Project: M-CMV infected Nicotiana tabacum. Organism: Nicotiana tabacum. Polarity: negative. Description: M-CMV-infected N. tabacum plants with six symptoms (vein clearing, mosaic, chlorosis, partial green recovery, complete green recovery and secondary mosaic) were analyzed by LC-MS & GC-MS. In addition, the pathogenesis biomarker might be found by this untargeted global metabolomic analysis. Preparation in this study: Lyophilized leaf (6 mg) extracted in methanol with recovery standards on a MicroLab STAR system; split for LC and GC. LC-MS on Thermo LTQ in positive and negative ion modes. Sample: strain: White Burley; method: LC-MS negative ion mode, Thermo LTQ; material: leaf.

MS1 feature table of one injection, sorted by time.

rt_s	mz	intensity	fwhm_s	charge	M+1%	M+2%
282	700.1	1.5e3	2	1	48	-
282	518.5	1.1e3	6	-	-	-
282	371.2	9.2e2	10	-	-	-
282	344.7	9.2e2	4	-	-	-
283	312.5	2.1e3	3	-	-	-
283	375.2	1.7e3	2	-	-	-
283	272.9	1.4e3	2	-	-	-
283	368.2	1.3e3	3	-	-	-
283	351.2	1.2e3	7	-	-	-
283	582.4	1.1e3	3	-	-	-
283	565.4	1.1e3	4	-	-	-
283	484.7	8.6e2	7	-	-	-
283	268.4	7.5e2	15	-	-	-
283	374.3	7.4e2	9	-	-	-
283	599.3	1.1e3	4	-	-	-
283	561.3	8.8e2	16	-	-	-
283	871.8	8.5e2	3	-	-	-
283	194.1	7.7e2	22	-	-	-
283	507.3	7.5e2	9	-	-	-
283	292.3	7.1e2	6	-	-	-
284	378.7	9.2e2	4	-	-	-
284	753.4	8.2e2	22	-	-	-
284	321.3	1.0e3	3	-	-	-
284	418.8	8.3e2	6	-	-	-
284	676.8	8.1e2	2	-	-	-
285	250.8	5.4e3	16	-	-	-
285	357.3	2.3e3	13	-	-	-
285	272.7	1.7e3	4	-	-	-
285	500.9	1.1e3	7	-	-	-
285	629.4	9.8e2	10	-	-	-
285	523.5	9.8e2	5	-	-	-
285	737.5	9.1e2	4	-	-	-
285	705.3	8.7e2	4	-	-	-
285	598.5	8.4e2	8	-	-	-
285	334.5	3.4e3	10	-	-	-
285	249.2	2.3e3	2	-	-	-
285	417.1	2.2e3	2	-	-	-
285	252.4	1.1e3	2	-	-	-
285	368.7	7.6e2	4	-	-	-
285	733.5	7.4e2	5	-	-	-
285	738.4	7.0e2	7	-	-	-
286	584.4	1.2e3	4	-	-	-
286	713.3	8.8e2	11	-	-	-
286	516.5	7.8e2	5	-	-	-
286	587.3	4.6e3	2	-	-	-
286	270.3	3.1e3	2	-	-	-
286	834.6	2.1e3	4	-	-	-
286	520.9	1.1e3	11	-	-	-
286	261.3	1.1e3	3	-	-	-
286	687.2	1.0e3	5	-	-	-
286	262.3	9.6e2	7	-	-	-
286	421.2	9.0e2	4	-	-	-
286	618.1	8.9e2	4	-	-	-
286	498.5	8.5e2	3	-	-	-
286	823.6	7.3e2	4	-	-	-
286	544.4	7.0e2	5	-	-	-
286	569.0	5.3e3	2	1	33	-
286	398.8	2.3e3	3	-	-	-
286	335.3	1.3e3	5	-	-	-
286	505.1	1.2e3	5	-	-	-
286	608.5	1.1e3	3	-	-	-
286	434.9	9.2e2	3	-	-	-
286	454.7	8.9e2	11	-	-	-
286	478.2	8.6e2	5	-	-	-
286	880.2	7.3e2	4	-	-	-
286	844.4	7.2e2	6	-	-	-
286	667.0	7.1e2	4	-	-	-
286	711.8	7.0e2	8	-	-	-
286	959.6	7.0e2	5	-	-	-
287	395.3	3.1e3	2	1	40	-
287	397.3	1.1e3	3	-	-	-
287	820.0	1.3e3	5	-	-	-
287	537.5	8.5e2	5	-	-	-
287	842.6	8.1e2	8	-	-	-
287	793.3	7.6e2	6	-	-	-
287	691.5	7.2e2	12	-	-	-
288	328.4	3.0e3	4	-	-	-
288	655.5	1.2e3	8	-	-	-
288	763.5	9.5e2	7	-	-	-
288	627.3	8.3e2	18	-	-	-
288	687.5	8.1e2	8	-	-	-
288	340.4	7.4e2	3	-	-	-
288	543.4	7.4e2	15	-	-	-
288	673.2	4.4e3	2	1	50	-
288	423.3	3.8e3	2	-	-	-
288	315.3	2.3e3	2	-	-	-
288	483.0	1.6e3	3	-	-	-
288	206.3	1.1e3	9	-	-	-
288	837.4	1.1e3	3	-	-	-
288	549.2	1.1e3	4	-	-	-
288	389.0	9.4e2	24	-	-	-
288	406.8	7.4e2	14	-	-	-
289	548.7	1.1e3	4	-	-	-
289	751.3	7.7e2	7	-	-	-
289	317.5	1.5e3	14	-	-	-
289	541.3	9.5e2	3	-	-	-
289	522.3	9.0e2	3	-	-	-
289	552.9	8.3e2	6	-	-	-
290	447.3	5.8e3	2	1	32	-
290	790.7	1.3e3	2	-	-	-
